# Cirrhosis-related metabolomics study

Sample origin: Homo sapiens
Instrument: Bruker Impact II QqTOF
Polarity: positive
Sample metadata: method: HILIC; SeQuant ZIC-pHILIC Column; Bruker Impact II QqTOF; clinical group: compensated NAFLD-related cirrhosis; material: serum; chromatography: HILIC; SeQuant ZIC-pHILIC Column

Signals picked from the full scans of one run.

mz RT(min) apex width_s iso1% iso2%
400.290 2.23 1.8e4 18 22 -
251.185 2.23 1.6e4 18 - -
356.264 2.23 1.2e4 18 - -
228.195 2.23 9.9e3 21 - -
434.274 2.23 8.7e3 21 27 -
295.212 2.23 7.4e3 15 - -
339.239 2.23 5.7e3 15 - -
802.556 2.23 3.9e3 32 52 -
759.530 2.23 3.4e3 44 - -
456.319 2.23 3.3e3 20 - -
754.521 2.23 3.0e3 35 - -
657.457 2.23 2.8e3 29 - -
694.475 2.23 2.6e3 26 - -
812.559 2.23 2.5e3 29 - -
860.592 2.23 2.5e3 24 - -
386.274 2.28 1.7e4 18 21 -
342.249 2.28 1.6e4 15 - -
430.301 2.28 1.6e4 18 23 -
325.221 2.28 1.1e4 15 25 -
474.327 2.28 9.9e3 18 25 -
518.352 2.28 7.0e3 18 - -
562.380 2.28 5.0e3 18 - -
417.248 2.28 4.5e3 21 - -
606.406 2.28 3.5e3 18 - -
448.291 2.28 3.1e3 15 - -
817.568 2.28 2.9e3 29 - -
214.180 2.28 2.9e3 18 - -
281.196 2.33 1.5e4 18 15 -
237.169 2.33 1.3e4 15 - -
676.455 2.33 6.0e3 15 - -
420.258 2.33 5.5e3 21 - -
403.233 2.33 4.7e3 18 - -
442.301 2.33 4.5e3 15 - -
301.216 2.33 4.1e3 18 - -
298.222 2.33 3.9e3 15 - -
504.339 2.33 3.5e3 15 - -
788.546 2.33 3.2e3 38 - -
221.153 2.33 2.7e3 15 - -
821.076 2.33 2.6e3 27 - -
135.101 2.33 2.5e3 12 - -
